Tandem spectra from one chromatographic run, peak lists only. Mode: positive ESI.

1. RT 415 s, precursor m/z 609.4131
{"mz": 99.0779, "i": 15.9}
{"mz": 117.0868, "i": 23.4}
{"mz": 135.0353, "i": 8.3}
{"mz": 137.1080, "i": 7.7}
{"mz": 157.1205, "i": 9.6}
{"mz": 175.1339, "i": 8.6}
{"mz": 203.0852, "i": 9.4}
{"mz": 215.1403, "i": 7.7}
{"mz": 232.1138, "i": 23.8}
{"mz": 251.8030, "i": 7.3}
{"mz": 299.1595, "i": 7.3}
{"mz": 305.0883, "i": 7.5}
{"mz": 320.6756, "i": 7.7}
{"mz": 344.9027, "i": 7.3}
{"mz": 365.1330, "i": 7.7}
{"mz": 386.7263, "i": 8.3}
{"mz": 529.4130, "i": 12.2}
{"mz": 609.4153, "i": 100.0}

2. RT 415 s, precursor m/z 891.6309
{"mz": 101.0914, "i": 51.8}
{"mz": 117.0883, "i": 65.6}
{"mz": 157.1205, "i": 36.5}
{"mz": 175.1321, "i": 58.1}
{"mz": 186.1238, "i": 71.2}
{"mz": 215.1455, "i": 58.6}
{"mz": 233.1748, "i": 54.0}
{"mz": 244.1678, "i": 93.3}
{"mz": 273.1863, "i": 100.0}
{"mz": 302.2089, "i": 79.5}
{"mz": 302.7100, "i": 38.0}
{"mz": 331.2299, "i": 48.2}
{"mz": 505.3361, "i": 44.0}
{"mz": 563.3777, "i": 45.1}
{"mz": 621.4201, "i": 44.2}
{"mz": 887.6037, "i": 56.7}
{"mz": 888.1040, "i": 80.6}
{"mz": 888.5992, "i": 45.7}

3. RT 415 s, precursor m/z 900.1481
{"mz": 99.0723, "i": 16.6}
{"mz": 157.1189, "i": 10.7}
{"mz": 186.1200, "i": 8.7}
{"mz": 215.1587, "i": 8.2}
{"mz": 233.1722, "i": 11.5}
{"mz": 302.2079, "i": 12.8}
{"mz": 389.2469, "i": 11.0}
{"mz": 407.3004, "i": 8.3}
{"mz": 425.3130, "i": 10.3}
{"mz": 447.2827, "i": 7.8}
{"mz": 505.3283, "i": 16.1}
{"mz": 563.3795, "i": 22.6}
{"mz": 621.4187, "i": 8.8}
{"mz": 622.4153, "i": 8.2}
{"mz": 679.4510, "i": 9.3}
{"mz": 737.5043, "i": 13.3}
{"mz": 896.6137, "i": 8.3}
{"mz": 900.1426, "i": 100.0}

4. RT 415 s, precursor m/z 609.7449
{"mz": 99.0786, "i": 10.2}
{"mz": 117.0897, "i": 9.7}
{"mz": 155.0759, "i": 17.1}
{"mz": 157.1193, "i": 11.7}
{"mz": 175.0694, "i": 8.5}
{"mz": 186.1237, "i": 16.3}
{"mz": 233.1740, "i": 9.1}
{"mz": 247.0501, "i": 7.5}
{"mz": 261.1327, "i": 6.8}
{"mz": 267.1557, "i": 11.1}
{"mz": 291.1503, "i": 11.5}
{"mz": 320.1803, "i": 7.5}
{"mz": 322.2080, "i": 9.5}
{"mz": 328.1867, "i": 6.8}
{"mz": 529.4074, "i": 21.4}
{"mz": 607.1663, "i": 6.8}
{"mz": 607.7509, "i": 7.4}
{"mz": 609.7490, "i": 100.0}

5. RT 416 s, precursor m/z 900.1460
{"mz": 87.0412, "i": 14.1}
{"mz": 99.0778, "i": 16.3}
{"mz": 101.0940, "i": 14.4}
{"mz": 117.0894, "i": 21.0}
{"mz": 166.1212, "i": 14.2}
{"mz": 175.1301, "i": 18.9}
{"mz": 233.1754, "i": 27.2}
{"mz": 273.1872, "i": 19.3}
{"mz": 291.2144, "i": 19.4}
{"mz": 563.3890, "i": 25.2}
{"mz": 621.4214, "i": 14.4}
{"mz": 679.4557, "i": 29.0}
{"mz": 737.5025, "i": 21.9}
{"mz": 795.5343, "i": 15.4}
{"mz": 796.5411, "i": 14.4}
{"mz": 853.5792, "i": 12.5}
{"mz": 898.1612, "i": 13.7}
{"mz": 900.1469, "i": 100.0}

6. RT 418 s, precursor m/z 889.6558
{"mz": 117.0883, "i": 59.7}
{"mz": 157.1000, "i": 35.8}
{"mz": 157.1184, "i": 38.1}
{"mz": 175.1311, "i": 41.8}
{"mz": 186.1224, "i": 100.0}
{"mz": 215.1445, "i": 68.8}
{"mz": 244.1664, "i": 81.5}
{"mz": 273.1868, "i": 70.9}
{"mz": 302.2035, "i": 49.3}
{"mz": 331.2279, "i": 65.5}
{"mz": 389.2526, "i": 50.2}
{"mz": 447.2897, "i": 69.7}
{"mz": 563.3757, "i": 73.7}
{"mz": 621.4184, "i": 46.2}
{"mz": 679.4575, "i": 56.0}
{"mz": 737.4983, "i": 66.3}
{"mz": 795.5447, "i": 47.0}
{"mz": 887.5981, "i": 35.8}

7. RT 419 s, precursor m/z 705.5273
{"mz": 99.0770, "i": 9.8}
{"mz": 101.0942, "i": 8.6}
{"mz": 108.0824, "i": 5.1}
{"mz": 115.0739, "i": 14.0}
{"mz": 115.1105, "i": 5.5}
{"mz": 117.0875, "i": 24.1}
{"mz": 137.1049, "i": 5.7}
{"mz": 157.1073, "i": 6.5}
{"mz": 166.1274, "i": 7.1}
{"mz": 173.1155, "i": 5.3}
{"mz": 173.1551, "i": 5.6}
{"mz": 175.1312, "i": 16.6}
{"mz": 215.1522, "i": 5.3}
{"mz": 233.1741, "i": 8.3}
{"mz": 261.1357, "i": 5.3}
{"mz": 291.2135, "i": 6.3}
{"mz": 365.1367, "i": 100.0}
{"mz": 366.1431, "i": 13.3}

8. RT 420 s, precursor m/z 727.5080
{"mz": 117.0853, "i": 7.2}
{"mz": 175.1284, "i": 7.0}
{"mz": 243.1896, "i": 7.0}
{"mz": 309.2799, "i": 5.7}
{"mz": 359.2366, "i": 5.0}
{"mz": 664.4194, "i": 5.7}
{"mz": 685.4399, "i": 11.0}
{"mz": 686.4499, "i": 8.8}
{"mz": 723.9882, "i": 6.3}
{"mz": 724.5480, "i": 5.1}
{"mz": 724.8223, "i": 10.1}
{"mz": 725.0400, "i": 5.4}
{"mz": 725.1779, "i": 10.0}
{"mz": 725.4958, "i": 38.0}
{"mz": 725.5598, "i": 13.6}
{"mz": 725.6032, "i": 21.3}
{"mz": 725.8264, "i": 24.8}
{"mz": 727.5035, "i": 100.0}

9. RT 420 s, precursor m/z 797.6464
{"mz": 87.0378, "i": 22.6}
{"mz": 117.0882, "i": 48.7}
{"mz": 175.1326, "i": 20.6}
{"mz": 177.1171, "i": 25.7}
{"mz": 213.7827, "i": 15.5}
{"mz": 255.2691, "i": 24.0}
{"mz": 313.3111, "i": 100.0}
{"mz": 314.3167, "i": 15.5}
{"mz": 325.2166, "i": 22.6}
{"mz": 371.3531, "i": 37.2}
{"mz": 407.2428, "i": 14.5}
{"mz": 430.3994, "i": 15.5}
{"mz": 467.8132, "i": 14.9}
{"mz": 737.6110, "i": 39.9}
{"mz": 738.6403, "i": 17.6}
{"mz": 795.5054, "i": 16.6}
{"mz": 795.5499, "i": 22.0}
{"mz": 795.6281, "i": 35.5}

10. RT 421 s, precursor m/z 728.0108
{"mz": 231.1808, "i": 5.7}
{"mz": 337.1058, "i": 5.7}
{"mz": 338.1082, "i": 5.5}
{"mz": 412.3022, "i": 7.0}
{"mz": 417.3739, "i": 6.0}
{"mz": 423.1803, "i": 5.7}
{"mz": 542.8281, "i": 5.4}
{"mz": 685.4370, "i": 9.9}
{"mz": 721.7291, "i": 6.0}
{"mz": 724.8015, "i": 8.8}
{"mz": 725.0253, "i": 12.0}
{"mz": 725.1642, "i": 15.4}
{"mz": 725.4857, "i": 32.5}
{"mz": 725.5969, "i": 27.9}
{"mz": 725.8275, "i": 40.9}
{"mz": 726.1659, "i": 39.3}
{"mz": 726.5089, "i": 19.8}
{"mz": 728.0101, "i": 100.0}

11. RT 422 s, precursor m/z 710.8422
{"mz": 115.0705, "i": 7.4}
{"mz": 117.0873, "i": 27.6}
{"mz": 166.1237, "i": 24.2}
{"mz": 175.1333, "i": 13.5}
{"mz": 176.7934, "i": 7.2}
{"mz": 196.8074, "i": 6.3}
{"mz": 215.1423, "i": 12.1}
{"mz": 233.1765, "i": 9.1}
{"mz": 365.1370, "i": 100.0}
{"mz": 366.1388, "i": 28.7}
{"mz": 389.2530, "i": 8.3}
{"mz": 447.2895, "i": 6.8}
{"mz": 448.2946, "i": 5.0}
{"mz": 505.3379, "i": 5.1}
{"mz": 679.4724, "i": 6.2}
{"mz": 707.1611, "i": 9.3}
{"mz": 707.4936, "i": 12.5}
{"mz": 707.5651, "i": 5.4}

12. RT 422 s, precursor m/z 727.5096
{"mz": 206.1388, "i": 11.2}
{"mz": 251.0467, "i": 8.1}
{"mz": 320.1737, "i": 12.5}
{"mz": 350.2148, "i": 7.5}
{"mz": 406.2725, "i": 8.3}
{"mz": 664.4557, "i": 13.3}
{"mz": 665.4607, "i": 9.2}
{"mz": 666.4608, "i": 9.4}
{"mz": 685.4348, "i": 8.7}
{"mz": 698.9647, "i": 10.4}
{"mz": 724.5095, "i": 10.2}
{"mz": 724.8126, "i": 31.0}
{"mz": 725.1528, "i": 16.5}
{"mz": 725.4974, "i": 100.0}
{"mz": 725.5889, "i": 25.8}
{"mz": 725.7607, "i": 8.1}
{"mz": 725.8323, "i": 82.1}
{"mz": 727.5068, "i": 93.8}

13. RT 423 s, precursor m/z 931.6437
{"mz": 87.0392, "i": 10.4}
{"mz": 175.1309, "i": 9.4}
{"mz": 183.0769, "i": 9.4}
{"mz": 185.1100, "i": 8.1}
{"mz": 206.1405, "i": 7.4}
{"mz": 273.1914, "i": 10.2}
{"mz": 313.2744, "i": 7.4}
{"mz": 337.1071, "i": 7.6}
{"mz": 583.3946, "i": 7.4}
{"mz": 610.2415, "i": 7.1}
{"mz": 650.4576, "i": 7.4}
{"mz": 679.0609, "i": 8.6}
{"mz": 793.5294, "i": 8.4}
{"mz": 852.3486, "i": 7.6}
{"mz": 853.5830, "i": 8.6}
{"mz": 929.1580, "i": 13.2}
{"mz": 929.6711, "i": 9.1}
{"mz": 931.6381, "i": 100.0}

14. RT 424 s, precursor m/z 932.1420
{"mz": 175.1291, "i": 3.5}
{"mz": 177.1225, "i": 2.7}
{"mz": 186.1246, "i": 2.8}
{"mz": 298.1219, "i": 2.8}
{"mz": 315.1732, "i": 3.4}
{"mz": 330.7230, "i": 3.2}
{"mz": 533.4075, "i": 3.0}
{"mz": 622.4235, "i": 2.8}
{"mz": 641.4400, "i": 3.1}
{"mz": 825.1996, "i": 3.6}
{"mz": 928.1644, "i": 4.8}
{"mz": 928.6599, "i": 7.2}
{"mz": 929.1673, "i": 15.0}
{"mz": 929.3030, "i": 3.5}
{"mz": 929.6526, "i": 6.0}
{"mz": 930.1706, "i": 6.1}
{"mz": 930.6340, "i": 55.0}
{"mz": 932.1424, "i": 100.0}

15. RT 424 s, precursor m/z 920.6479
{"mz": 117.0868, "i": 38.6}
{"mz": 157.1180, "i": 23.3}
{"mz": 175.1281, "i": 25.8}
{"mz": 186.1269, "i": 40.5}
{"mz": 206.1384, "i": 18.4}
{"mz": 215.1490, "i": 32.5}
{"mz": 233.1785, "i": 36.8}
{"mz": 273.1862, "i": 37.7}
{"mz": 302.2015, "i": 21.2}
{"mz": 447.2972, "i": 19.6}
{"mz": 503.3182, "i": 20.9}
{"mz": 621.4153, "i": 27.0}
{"mz": 677.4326, "i": 35.0}
{"mz": 679.4565, "i": 24.2}
{"mz": 916.6199, "i": 59.2}
{"mz": 917.1207, "i": 100.0}
{"mz": 917.6193, "i": 58.3}
{"mz": 918.1295, "i": 37.4}

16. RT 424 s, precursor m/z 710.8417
{"mz": 81.0264, "i": 10.0}
{"mz": 87.0400, "i": 6.8}
{"mz": 108.0794, "i": 8.1}
{"mz": 115.0702, "i": 8.3}
{"mz": 117.0911, "i": 8.0}
{"mz": 166.1273, "i": 19.6}
{"mz": 186.1232, "i": 12.5}
{"mz": 196.1378, "i": 9.3}
{"mz": 215.1474, "i": 11.6}
{"mz": 215.1758, "i": 7.7}
{"mz": 233.1772, "i": 18.4}
{"mz": 273.1898, "i": 6.7}
{"mz": 365.1369, "i": 100.0}
{"mz": 366.1386, "i": 24.0}
{"mz": 389.2532, "i": 8.1}
{"mz": 505.3338, "i": 17.7}
{"mz": 707.5778, "i": 10.7}
{"mz": 708.5027, "i": 7.1}

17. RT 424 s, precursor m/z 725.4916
{"mz": 99.0795, "i": 11.0}
{"mz": 108.0837, "i": 13.0}
{"mz": 117.0881, "i": 18.2}
{"mz": 157.1216, "i": 12.1}
{"mz": 233.1759, "i": 18.7}
{"mz": 438.2939, "i": 12.8}
{"mz": 495.2570, "i": 16.6}
{"mz": 495.2936, "i": 10.6}
{"mz": 551.3356, "i": 8.8}
{"mz": 553.6829, "i": 9.9}
{"mz": 583.8887, "i": 10.3}
{"mz": 607.3990, "i": 13.9}
{"mz": 663.4539, "i": 68.3}
{"mz": 664.4603, "i": 23.6}
{"mz": 685.4399, "i": 27.2}
{"mz": 721.6889, "i": 10.1}
{"mz": 722.4468, "i": 9.4}
{"mz": 725.4973, "i": 100.0}

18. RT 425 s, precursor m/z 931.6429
{"mz": 153.9955, "i": 2.6}
{"mz": 157.1202, "i": 2.9}
{"mz": 270.7296, "i": 2.8}
{"mz": 301.1342, "i": 2.8}
{"mz": 302.2088, "i": 2.5}
{"mz": 316.2151, "i": 2.3}
{"mz": 403.1247, "i": 2.4}
{"mz": 532.8735, "i": 2.5}
{"mz": 563.5161, "i": 2.7}
{"mz": 599.4132, "i": 2.4}
{"mz": 621.4056, "i": 3.7}
{"mz": 622.4288, "i": 3.7}
{"mz": 679.4697, "i": 4.8}
{"mz": 928.1592, "i": 4.0}
{"mz": 928.6597, "i": 6.5}
{"mz": 929.1708, "i": 18.1}
{"mz": 929.6682, "i": 13.8}
{"mz": 931.6425, "i": 100.0}

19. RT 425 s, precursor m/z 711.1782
{"mz": 99.0752, "i": 20.8}
{"mz": 101.0952, "i": 10.1}
{"mz": 108.0807, "i": 17.6}
{"mz": 117.0870, "i": 42.1}
{"mz": 157.1193, "i": 13.4}
{"mz": 159.1400, "i": 9.6}
{"mz": 166.1274, "i": 10.2}
{"mz": 233.1735, "i": 22.3}
{"mz": 234.1896, "i": 9.6}
{"mz": 257.1581, "i": 12.5}
{"mz": 365.1351, "i": 100.0}
{"mz": 365.1744, "i": 13.4}
{"mz": 366.1364, "i": 40.5}
{"mz": 367.1462, "i": 10.5}
{"mz": 389.2644, "i": 12.2}
{"mz": 621.4288, "i": 10.2}
{"mz": 707.5759, "i": 10.4}
{"mz": 708.5806, "i": 11.6}

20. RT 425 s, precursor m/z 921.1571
{"mz": 117.0865, "i": 34.8}
{"mz": 186.1226, "i": 24.5}
{"mz": 215.1455, "i": 47.6}
{"mz": 233.1746, "i": 26.6}
{"mz": 244.1702, "i": 21.3}
{"mz": 302.2104, "i": 19.9}
{"mz": 331.2276, "i": 27.4}
{"mz": 389.2490, "i": 22.3}
{"mz": 545.3698, "i": 21.8}
{"mz": 561.3570, "i": 25.5}
{"mz": 563.3763, "i": 18.6}
{"mz": 679.4705, "i": 27.7}
{"mz": 737.4877, "i": 35.4}
{"mz": 738.5038, "i": 18.6}
{"mz": 851.5707, "i": 23.7}
{"mz": 916.6340, "i": 35.1}
{"mz": 917.1143, "i": 100.0}
{"mz": 917.6296, "i": 43.9}

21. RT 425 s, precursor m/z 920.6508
{"mz": 101.0910, "i": 37.9}
{"mz": 115.0723, "i": 33.2}
{"mz": 117.0879, "i": 55.2}
{"mz": 175.1286, "i": 51.8}
{"mz": 186.1207, "i": 33.0}
{"mz": 215.1429, "i": 31.1}
{"mz": 244.1636, "i": 68.9}
{"mz": 273.1892, "i": 44.2}
{"mz": 291.2147, "i": 23.8}
{"mz": 302.2101, "i": 38.1}
{"mz": 447.3123, "i": 22.5}
{"mz": 563.3757, "i": 23.8}
{"mz": 679.4686, "i": 24.3}
{"mz": 737.5115, "i": 34.4}
{"mz": 916.6122, "i": 100.0}
{"mz": 917.1174, "i": 54.0}
{"mz": 917.6243, "i": 54.2}
{"mz": 918.1331, "i": 24.3}

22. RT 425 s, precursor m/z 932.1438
{"mz": 117.0869, "i": 2.4}
{"mz": 175.1344, "i": 3.1}
{"mz": 186.1242, "i": 1.7}
{"mz": 360.2456, "i": 1.7}
{"mz": 389.2541, "i": 2.7}
{"mz": 447.2875, "i": 2.7}
{"mz": 679.4543, "i": 3.0}
{"mz": 737.4960, "i": 3.6}
{"mz": 795.5446, "i": 2.8}
{"mz": 853.5770, "i": 2.5}
{"mz": 928.1439, "i": 1.8}
{"mz": 928.6782, "i": 2.0}
{"mz": 929.1763, "i": 6.6}
{"mz": 929.5328, "i": 2.4}
{"mz": 929.6653, "i": 13.2}
{"mz": 930.1617, "i": 2.2}
{"mz": 930.6372, "i": 28.4}
{"mz": 932.1458, "i": 100.0}

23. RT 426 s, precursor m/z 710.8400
{"mz": 99.0753, "i": 10.0}
{"mz": 108.0818, "i": 8.7}
{"mz": 115.0727, "i": 6.3}
{"mz": 117.0869, "i": 11.2}
{"mz": 157.1208, "i": 7.3}
{"mz": 166.1301, "i": 9.0}
{"mz": 175.1304, "i": 24.2}
{"mz": 215.1469, "i": 8.3}
{"mz": 233.1752, "i": 16.6}
{"mz": 365.1357, "i": 100.0}
{"mz": 366.1417, "i": 28.9}
{"mz": 447.2913, "i": 8.3}
{"mz": 448.2859, "i": 6.1}
{"mz": 505.3382, "i": 8.4}
{"mz": 563.3739, "i": 9.0}
{"mz": 707.1718, "i": 6.0}
{"mz": 707.5825, "i": 11.7}
{"mz": 708.5788, "i": 5.5}

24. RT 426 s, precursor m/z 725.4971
{"mz": 87.0388, "i": 14.9}
{"mz": 99.0754, "i": 13.3}
{"mz": 117.0854, "i": 14.3}
{"mz": 166.1294, "i": 13.1}
{"mz": 233.1744, "i": 39.6}
{"mz": 291.1550, "i": 16.0}
{"mz": 331.2248, "i": 18.7}
{"mz": 342.2132, "i": 14.3}
{"mz": 454.2942, "i": 9.5}
{"mz": 466.3084, "i": 9.3}
{"mz": 495.2684, "i": 17.4}
{"mz": 551.3306, "i": 14.1}
{"mz": 607.3926, "i": 15.8}
{"mz": 608.3982, "i": 21.6}
{"mz": 663.4603, "i": 52.3}
{"mz": 664.4565, "i": 33.2}
{"mz": 723.5674, "i": 15.4}
{"mz": 725.4914, "i": 100.0}

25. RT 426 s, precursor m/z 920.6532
{"mz": 99.0764, "i": 54.1}
{"mz": 101.0935, "i": 40.4}
{"mz": 117.0874, "i": 58.3}
{"mz": 175.1314, "i": 64.4}
{"mz": 186.1227, "i": 51.1}
{"mz": 215.1447, "i": 54.6}
{"mz": 244.1648, "i": 70.8}
{"mz": 273.1848, "i": 82.0}
{"mz": 302.2098, "i": 69.6}
{"mz": 302.7088, "i": 35.9}
{"mz": 389.2614, "i": 42.4}
{"mz": 621.4288, "i": 55.6}
{"mz": 737.4921, "i": 48.9}
{"mz": 795.5308, "i": 45.1}
{"mz": 916.6195, "i": 100.0}
{"mz": 917.1231, "i": 77.5}
{"mz": 917.6188, "i": 61.9}
{"mz": 918.1290, "i": 53.9}

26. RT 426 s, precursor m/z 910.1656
{"mz": 87.0398, "i": 26.6}
{"mz": 99.0751, "i": 29.4}
{"mz": 108.0824, "i": 25.1}
{"mz": 115.0747, "i": 34.2}
{"mz": 117.0880, "i": 70.4}
{"mz": 137.1034, "i": 32.2}
{"mz": 157.1198, "i": 18.6}
{"mz": 166.1290, "i": 26.6}
{"mz": 175.1312, "i": 86.7}
{"mz": 195.1484, "i": 22.6}
{"mz": 204.1536, "i": 35.0}
{"mz": 233.1725, "i": 100.0}
{"mz": 251.1874, "i": 22.0}
{"mz": 262.1969, "i": 35.0}
{"mz": 291.2170, "i": 49.1}
{"mz": 320.2328, "i": 25.4}
{"mz": 367.2700, "i": 17.8}
{"mz": 541.3915, "i": 24.3}

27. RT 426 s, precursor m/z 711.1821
{"mz": 108.0842, "i": 12.5}
{"mz": 166.1280, "i": 28.6}
{"mz": 175.1315, "i": 32.1}
{"mz": 195.1499, "i": 17.4}
{"mz": 195.8019, "i": 20.0}
{"mz": 215.1383, "i": 16.8}
{"mz": 233.1728, "i": 27.3}
{"mz": 234.1940, "i": 15.6}
{"mz": 273.1877, "i": 13.9}
{"mz": 302.2123, "i": 12.5}
{"mz": 365.1370, "i": 100.0}
{"mz": 366.1416, "i": 35.5}
{"mz": 505.3364, "i": 16.3}
{"mz": 563.3742, "i": 12.1}
{"mz": 679.4578, "i": 18.3}
{"mz": 707.5762, "i": 18.3}
{"mz": 708.5881, "i": 16.1}
{"mz": 709.4785, "i": 15.4}

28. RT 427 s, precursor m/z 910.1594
{"mz": 99.0769, "i": 29.7}
{"mz": 101.0915, "i": 18.9}
{"mz": 108.0823, "i": 25.0}
{"mz": 115.0712, "i": 25.6}
{"mz": 117.0873, "i": 64.6}
{"mz": 137.1053, "i": 21.6}
{"mz": 157.1197, "i": 40.3}
{"mz": 166.1253, "i": 41.0}
{"mz": 175.1307, "i": 100.0}
{"mz": 204.1495, "i": 20.6}
{"mz": 233.1738, "i": 73.4}
{"mz": 262.1960, "i": 35.1}
{"mz": 291.2186, "i": 47.6}
{"mz": 291.7186, "i": 24.5}
{"mz": 309.2293, "i": 18.7}
{"mz": 349.2568, "i": 27.2}
{"mz": 425.3121, "i": 20.8}
{"mz": 657.4827, "i": 17.2}

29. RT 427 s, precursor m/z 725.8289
{"mz": 99.0794, "i": 7.3}
{"mz": 115.0728, "i": 11.8}
{"mz": 233.1755, "i": 8.0}
{"mz": 263.1342, "i": 6.0}
{"mz": 302.7139, "i": 8.6}
{"mz": 329.1313, "i": 5.7}
{"mz": 372.2457, "i": 9.1}
{"mz": 439.2162, "i": 9.0}
{"mz": 439.2900, "i": 9.1}
{"mz": 551.3234, "i": 7.4}
{"mz": 607.3934, "i": 11.2}
{"mz": 608.3941, "i": 8.4}
{"mz": 663.4557, "i": 17.8}
{"mz": 664.4691, "i": 12.9}
{"mz": 685.4550, "i": 6.6}
{"mz": 723.8516, "i": 6.1}
{"mz": 724.1813, "i": 6.3}
{"mz": 725.8289, "i": 100.0}

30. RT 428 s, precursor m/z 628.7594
{"mz": 117.0846, "i": 9.0}
{"mz": 174.0742, "i": 9.1}
{"mz": 175.0733, "i": 4.7}
{"mz": 175.0878, "i": 5.9}
{"mz": 193.7673, "i": 8.3}
{"mz": 194.7652, "i": 5.4}
{"mz": 203.1011, "i": 7.1}
{"mz": 213.7826, "i": 9.5}
{"mz": 215.1432, "i": 8.0}
{"mz": 217.1022, "i": 4.7}
{"mz": 231.1163, "i": 10.2}
{"mz": 261.1306, "i": 18.8}
{"mz": 290.1606, "i": 6.1}
{"mz": 372.0526, "i": 4.9}
{"mz": 530.3270, "i": 7.4}
{"mz": 625.0280, "i": 7.1}
{"mz": 625.5214, "i": 5.8}
{"mz": 628.7615, "i": 100.0}

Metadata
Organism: Homo sapiens
Instrument: maXis
Run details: material: skin; clinical group: healthy
Data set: DrugMetabolism
MassIVE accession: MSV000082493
